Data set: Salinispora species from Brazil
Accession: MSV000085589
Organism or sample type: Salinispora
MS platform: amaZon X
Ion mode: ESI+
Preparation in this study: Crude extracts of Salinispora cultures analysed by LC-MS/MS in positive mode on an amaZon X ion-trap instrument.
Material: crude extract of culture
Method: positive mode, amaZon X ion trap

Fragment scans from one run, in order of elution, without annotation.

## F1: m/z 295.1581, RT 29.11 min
221.1169	361
276.0440	476
277.0280	999
278.0855	214

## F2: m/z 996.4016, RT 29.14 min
400.0916	169
554.1809	945
555.1716	421
598.1613	999
599.1482	181
672.3062	195
704.2977	540
705.3353	230
841.3367	509
842.3998	465
843.3680	162
935.3963	919
936.4012	369
939.3264	220
963.3519	518
964.3943	377
977.3761	382
978.3970	342

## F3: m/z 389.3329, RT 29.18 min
213.0986	43
229.1158	49
245.1410	56
253.1506	75
255.2234	42
265.2013	63
289.2294	58
307.2101	219
311.1273	95
317.2059	157
325.2602	105
335.2549	550
336.2405	111
353.2223	977
354.2405	193
370.3069	46
371.2244	999
372.2505	129

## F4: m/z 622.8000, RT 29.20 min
274.0342	61
290.0049	179
330.2208	129
394.1415	184
412.1592	103
440.1392	81
478.1398	63
482.2286	158
496.1234	119
498.1514	133
500.1627	70
503.1642	106
521.1754	72
568.1957	88
586.2605	999
587.2297	139
604.2596	458
605.2587	77

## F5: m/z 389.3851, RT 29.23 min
225.1022	58
229.1490	67
239.1039	56
253.0949	71
269.1431	66
271.2194	51
277.1377	85
307.2477	66
311.1295	65
317.2173	287
318.1624	54
325.2010	82
335.2107	672
336.2351	175
353.2438	954
354.2097	214
371.2317	999
372.2392	165

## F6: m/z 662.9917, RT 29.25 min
460.1703	53
461.1789	32
488.1176	124
489.1219	49
495.3154	30
516.2100	81
546.1650	393
547.1850	100
561.2313	31
604.2196	999
605.2280	257
626.2103	30
644.2207	48

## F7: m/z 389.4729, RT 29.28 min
213.1117	65
235.0436	80
239.1722	50
245.1117	54
253.1464	59
255.1002	48
263.1962	50
311.2076	75
317.2215	130
318.1090	46
325.2332	187
335.2249	837
336.2756	109
343.1637	61
353.2158	968
354.2880	65
371.2704	999
372.2128	236

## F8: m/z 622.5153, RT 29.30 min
274.0836	87
290.0180	171
330.2069	96
394.1250	310
412.0397	106
440.1494	93
482.1595	155
496.1619	185
498.1651	166
500.2552	80
503.2108	75
521.1595	83
539.1882	82
550.1669	85
568.2501	121
586.2546	999
587.2739	124
604.2501	451

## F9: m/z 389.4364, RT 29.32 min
213.1215	173
229.0873	82
235.0913	94
249.1266	99
271.1755	133
283.2153	85
295.2177	70
307.2451	124
317.2677	223
325.2220	168
335.2382	999
336.2397	205
343.0576	80
353.1923	999
354.2907	235
371.2421	775
371.4173	120
372.2293	292

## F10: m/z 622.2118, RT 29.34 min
272.0298	88
273.0608	75
290.0492	211
330.2185	81
393.1580	143
394.1404	185
412.0997	142
440.1060	115
452.1573	73
482.1662	144
496.1682	196
500.1791	71
521.2358	84
568.2258	161
585.2947	129
586.2803	999
603.2715	636
604.2772	571

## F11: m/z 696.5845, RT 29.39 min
260.0455	63
288.0500	282
290.0457	136
301.0380	86
364.0455	61
382.1268	65
392.1204	182
410.1389	999
411.1523	105
552.2308	66
570.2196	61
582.1870	68
600.2567	111
618.2245	281
636.2627	295
638.2390	97
660.3030	170
678.2103	294

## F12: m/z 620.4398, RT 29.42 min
270.0151	48
272.0939	46
315.2162	42
333.1399	33
364.1059	35
392.1358	422
393.2154	55
420.1290	48
480.2800	30
566.2479	135
584.2635	350
585.2592	31
602.2899	999
603.2920	102

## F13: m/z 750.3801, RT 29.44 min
354.0600	51
432.0983	64
462.1530	44
476.0995	68
504.1700	159
505.1285	48
578.1967	136
579.2080	51
616.2061	92
628.1733	53
658.2483	232
659.2812	67
672.2617	101
676.2124	141
690.2583	999
691.2648	231
718.2619	126
732.2822	127

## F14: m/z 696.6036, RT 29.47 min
288.0319	254
289.0477	54
290.0570	146
301.0691	63
306.0380	60
364.1090	70
382.1261	92
392.0950	257
394.1105	76
410.1401	999
411.1322	192
582.2034	75
590.2367	90
600.2212	144
618.2274	257
636.2224	342
637.2173	58
678.2378	284

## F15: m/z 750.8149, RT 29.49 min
462.1407	48
476.1658	99
504.1501	84
554.1140	68
578.1818	236
579.2335	43
616.2616	73
658.2836	160
659.1964	101
665.2932	44
672.3060	90
676.2341	191
677.2778	49
690.2759	999
691.2428	290
718.2763	77
732.2727	135
733.3252	63

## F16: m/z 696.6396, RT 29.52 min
288.0047	221
290.0511	104
301.0757	75
314.0853	70
347.1670	54
370.0596	92
382.0963	70
392.0996	206
410.1176	999
411.0840	162
422.1187	81
600.1904	76
618.2257	164
636.2550	241
637.2578	50
660.1665	51
678.2324	261
679.2372	49

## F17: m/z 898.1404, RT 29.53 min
261.1171	423
282.9300	570
405.3360	481
430.0858	553
491.1808	497
543.8363	419
547.0237	424
573.1802	597
678.3077	492
705.2761	563
706.2969	451
816.3085	559
823.2126	991
838.1186	468
854.3989	417
861.3373	485
862.3685	574
879.3458	999

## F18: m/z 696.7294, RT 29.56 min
288.0518	194
290.0522	104
301.0886	68
306.0532	62
309.1877	64
329.1346	53
370.0780	65
382.1109	108
392.0869	184
410.1212	999
411.1273	203
582.2107	87
600.2140	80
618.2190	209
636.2570	266
637.2418	53
678.2435	246
679.2831	54

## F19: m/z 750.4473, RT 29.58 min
444.0248	62
476.1544	120
504.1516	155
530.1023	48
578.1732	205
604.2625	64
616.2657	147
628.2721	43
640.2655	43
658.2163	292
659.2754	57
672.2601	115
673.2498	51
676.2870	184
690.2611	999
691.2755	286
718.2693	134
732.2282	207

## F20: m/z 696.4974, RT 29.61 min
287.9989	220
290.0313	145
301.0968	48
314.0591	51
364.0994	59
370.0895	45
382.1461	67
392.1410	193
410.1083	999
411.1365	84
422.1176	43
570.1617	44
582.2465	57
590.2693	67
600.2135	153
618.2444	209
636.2336	298
678.2395	221

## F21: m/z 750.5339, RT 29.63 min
403.2382	32
432.1631	31
476.1418	41
504.1437	88
578.1958	77
601.3369	31
616.2291	38
628.2443	36
658.2515	308
672.2789	38
673.2137	33
676.2566	106
690.2487	999
691.2245	205
718.2154	118
732.2769	154
733.2213	75

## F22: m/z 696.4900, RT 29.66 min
285.1676	60
286.0268	71
288.0269	274
290.0474	129
301.0659	97
314.0636	77
329.1281	73
382.0650	60
392.0728	197
410.1259	999
411.0534	100
512.1508	58
572.3108	57
590.2858	118
600.2369	187
618.2413	296
636.2742	213
678.2117	207

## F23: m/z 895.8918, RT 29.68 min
368.0545	196
397.9923	189
432.2426	202
438.3361	219
445.0859	185
492.1906	193
506.1181	258
546.1487	168
636.2050	259
641.1489	207
719.8386	364
740.2738	202
850.4001	377
859.4962	219
859.8091	233
877.2914	999
878.3527	272
878.7263	210

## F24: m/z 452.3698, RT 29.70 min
321.1015	104
364.1025	999
365.0974	188
409.1230	150
410.1529	76

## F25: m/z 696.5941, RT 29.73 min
288.0125	399
290.0268	273
301.0517	104
329.0967	86
370.0918	94
382.1302	85
392.0817	165
410.1256	999
411.1047	131
422.1228	112
582.2815	123
600.2336	157
618.2563	292
636.2616	234
637.1763	93
660.3175	108
678.2682	479
679.2324	84

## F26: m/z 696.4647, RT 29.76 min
288.0149	204
290.0538	113
301.0533	126
354.1104	97
392.1382	295
410.1154	999
411.1479	112
440.1064	95
567.2994	300
568.2611	138
600.2290	166
608.2494	143
618.2369	270
636.2457	244
660.3149	102
677.2593	92
678.2362	598
679.2629	112

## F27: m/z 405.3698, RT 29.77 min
229.1390	71
233.1121	66
245.1484	66
247.1353	89
249.1340	85
275.2001	117
295.2071	91
315.2138	76
323.2422	300
324.2426	71
333.2120	406
334.1806	68
341.1785	161
351.2026	999
352.2425	141
369.2059	585
387.2231	337
388.2409	74

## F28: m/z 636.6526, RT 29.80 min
219.0800	88
219.9844	133
221.1035	94
231.1098	89
267.1333	173
340.1537	131
381.2267	277
399.2033	476
400.2177	64
428.1596	102
572.2292	92
582.2021	84
588.2338	94
600.2738	444
601.3087	91
606.2618	235
618.2362	999
619.2704	236

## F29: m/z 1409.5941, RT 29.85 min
490.1797	246
574.2108	365
593.2736	183
633.2138	302
663.3047	289
680.1974	982
681.1191	329
681.3646	410
721.1489	370
737.2527	499
750.2391	733
751.3143	999
768.3862	192
769.2238	197
916.3686	260
1358.4918	220
1372.3092	212
1378.5857	232

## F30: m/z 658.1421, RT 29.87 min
220.0041	310
271.1175	322
349.2146	141
357.1987	91
367.1891	286
375.2237	226
385.1917	372
393.2120	247
403.1646	349
421.2014	250
439.2916	116
594.2574	93
604.2825	196
612.2642	137
621.2704	140
622.2460	411
623.2263	237
640.2625	999

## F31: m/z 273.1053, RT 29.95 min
256.0853	999

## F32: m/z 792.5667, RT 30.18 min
491.1181	67
534.1541	163
562.1812	269
620.2197	143
630.2572	77
672.3171	68
674.2341	116
675.2606	72
682.2490	139
700.2802	999
701.2345	258
716.2852	142
732.2814	628
733.2679	177
734.3002	188
735.3227	65
760.2624	234
761.2721	101

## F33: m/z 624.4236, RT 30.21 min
230.9924	107
257.0738	58
259.0072	778
260.0276	62
274.0406	921
275.0289	85
301.0720	64
306.1660	127
394.1916	55
482.1713	55
484.2198	118
570.2610	62
571.1954	104
588.2951	295
589.2362	269
605.3138	56
606.2832	999
607.2205	117

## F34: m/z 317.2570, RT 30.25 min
203.0847	77
215.1484	164
239.0903	169
261.0187	999
262.0210	78
281.1693	189
281.3265	66
299.1696	400

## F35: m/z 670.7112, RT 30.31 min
414.1334	32
432.1280	44
552.1998	31
554.2784	30
572.2885	46
598.2491	122
599.2770	70
616.2699	300
617.3229	84
634.2728	999
634.4630	39
635.2953	170
652.2664	813
653.3176	170

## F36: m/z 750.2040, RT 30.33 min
354.0906	48
462.1162	135
504.1395	44
520.1562	123
578.1769	216
630.2522	172
658.2593	190
664.2795	70
672.2462	51
676.2037	53
689.3420	65
690.2535	999
690.4394	68
691.2406	265
714.2443	60
718.2576	61
731.3455	67
732.2917	94

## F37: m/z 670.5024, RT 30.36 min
432.1319	64
444.2200	31
572.2156	62
580.2073	38
588.2657	38
598.2582	84
616.2622	283
617.2485	42
634.2654	999
635.2668	107
652.2956	520
653.2631	62

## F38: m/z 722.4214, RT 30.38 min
248.0703	378
300.1682	447
318.2114	114
360.1982	442
370.2065	144
372.2149	249
404.2200	736
420.2489	999
432.2162	859
464.2142	353
465.1024	162
523.1595	149
525.1223	402
583.2014	207
662.2634	849
663.2621	186
690.2784	337
691.2286	139

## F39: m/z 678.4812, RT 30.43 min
532.1277	140
562.1783	459
576.4487	148
585.1772	136
590.2166	171
600.3255	135
614.3506	147
618.2653	157
620.1970	873
621.1970	146
635.2794	150
642.2987	321
644.2748	184
647.2346	662
648.2728	730
649.2491	165
660.2832	999
661.2915	590

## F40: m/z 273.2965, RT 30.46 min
255.1778	999

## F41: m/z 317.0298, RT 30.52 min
209.0844	996
239.1454	330
257.0536	999
273.0810	129

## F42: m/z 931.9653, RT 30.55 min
394.0576	334
432.1995	198
480.2264	576
614.2457	200
673.3595	254
674.2740	223
688.2185	257
689.3530	329
721.3333	230
750.3048	207
777.2928	199
855.4130	609
859.2597	205
871.3656	217
887.4212	232
888.3953	197
899.3542	984
913.3694	999

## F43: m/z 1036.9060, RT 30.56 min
293.9918	538
305.9921	669
478.0546	682
497.0549	684
560.9923	601
596.1802	595
624.2753	886
665.2429	686
684.4302	575
789.7826	730
843.9439	561
946.3746	830
958.3223	549
977.4338	591
1000.5101	620
1018.3766	999
1019.3433	712
1024.3986	919

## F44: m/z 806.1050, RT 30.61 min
386.1741	175
489.2435	208
531.1797	194
658.2119	227
666.8074	200
696.3391	241
729.2792	307
736.7635	186
745.2999	264
761.3993	217
770.4366	323
775.4539	178
787.3115	529
787.6772	398
788.3568	999
788.5175	209
791.8387	319
796.9202	245

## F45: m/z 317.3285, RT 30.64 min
242.9698	189
244.8829	242
245.9890	35
261.0269	999
261.9919	223
306.0855	346

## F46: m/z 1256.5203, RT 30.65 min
461.2616	476
585.2438	192
644.2563	186
662.2113	444
680.2181	320
750.3627	999
777.3084	252
804.3680	227
895.8982	262
969.4323	308
1058.5233	180
1059.5615	247
1099.5244	187
1102.3989	150
1126.2114	308
1219.6101	188
1237.5830	220
1238.1461	314

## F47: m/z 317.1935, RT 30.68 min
242.9921	163
245.0344	634
255.1143	63
255.9552	34
257.2098	79
261.0278	999
269.7541	307

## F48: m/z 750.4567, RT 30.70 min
354.0664	70
434.1053	74
520.1106	61
564.2733	66
578.1956	315
604.2224	91
605.2844	50
624.2532	45
630.2249	41
632.2762	41
658.2609	115
664.2651	74
690.2705	999
690.4521	108
691.2200	294
692.2665	41
718.2360	98
732.2428	85

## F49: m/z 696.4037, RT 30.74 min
301.0480	124
316.0240	105
370.1026	75
382.1084	94
392.0873	385
398.0922	355
408.0966	190
410.1170	842
496.1868	75
514.2108	124
542.1613	127
560.0861	75
564.2141	109
582.1940	186
600.2276	234
618.2401	999
636.2405	283
678.2435	180

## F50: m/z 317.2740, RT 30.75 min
260.9657	999

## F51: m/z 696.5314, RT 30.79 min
283.0898	84
301.0173	239
364.1116	77
370.0903	120
392.1265	554
398.0949	574
408.0898	217
410.1219	810
426.0945	146
514.1967	171
554.2457	103
564.2296	100
582.2175	166
600.2474	358
618.2231	999
636.2228	365
637.2304	87
660.2347	128

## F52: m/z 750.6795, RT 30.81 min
354.0481	57
434.0923	75
463.2222	34
578.2073	239
579.1773	69
604.2355	80
605.2252	32
630.2096	50
632.2235	32
634.1569	51
658.2525	99
672.2375	47
690.2676	999
690.4451	62
691.2385	310
718.2491	54
722.2546	35
732.3076	75

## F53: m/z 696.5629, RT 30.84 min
301.0555	110
329.2132	98
370.0726	81
392.1099	301
398.0708	360
408.0692	195
410.1086	908
426.1486	77
466.1237	97
514.1968	201
542.1904	85
582.2393	132
600.2637	218
618.2047	999
636.2355	368
637.1880	172
660.2327	114
678.2725	142

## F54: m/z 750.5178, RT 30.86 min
354.0423	79
391.0422	34
403.1888	47
434.1140	54
461.2402	40
463.1968	34
520.1421	34
578.2042	124
604.2259	70
658.2955	97
659.2482	45
664.2351	72
690.2795	999
690.4732	32
691.2325	226
718.2769	42
732.2180	55

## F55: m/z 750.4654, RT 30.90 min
354.0449	45
401.1983	77
403.2313	42
420.1651	38
434.1439	46
574.1406	60
578.1498	157
578.3534	45
604.2284	193
605.2350	32
630.1890	36
634.2344	33
658.2404	122
690.2319	999
690.4150	59
691.2537	390
692.2876	54
732.2540	33

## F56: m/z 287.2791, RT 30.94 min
231.0996	999
245.2103	764

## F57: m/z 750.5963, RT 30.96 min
354.0183	82
434.0641	45
578.1597	225
579.1960	69
587.2611	34
604.2506	86
605.1981	48
634.1708	67
635.2438	31
658.2534	80
659.2723	31
664.2009	65
672.2880	45
690.2770	999
690.4841	40
691.2385	371
732.2355	42

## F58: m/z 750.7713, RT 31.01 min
354.0256	49
403.2442	31
434.1057	50
463.2066	39
574.2133	56
578.1399	240
604.2031	54
658.2760	55
664.2759	55
672.2361	40
690.2485	999
691.2233	337
692.2039	36
705.4932	33
718.2450	36
732.1965	53

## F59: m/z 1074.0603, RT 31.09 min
480.9289	346
562.1796	569
595.3373	477
692.2740	432
706.2755	395
770.2428	357
786.1190	999
855.2432	809
867.3101	409
939.3667	428
955.3104	570
959.9976	380
1024.4358	708
1037.2561	391
1037.8982	616
1056.1794	973
1056.4835	595
1063.8066	697

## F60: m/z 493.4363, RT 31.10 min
210.0636	44
237.1067	34
255.0699	175
269.1434	117
297.0791	868
307.1101	51
311.1089	999
312.1511	63
474.7426	55
475.2687	67
476.1613	31
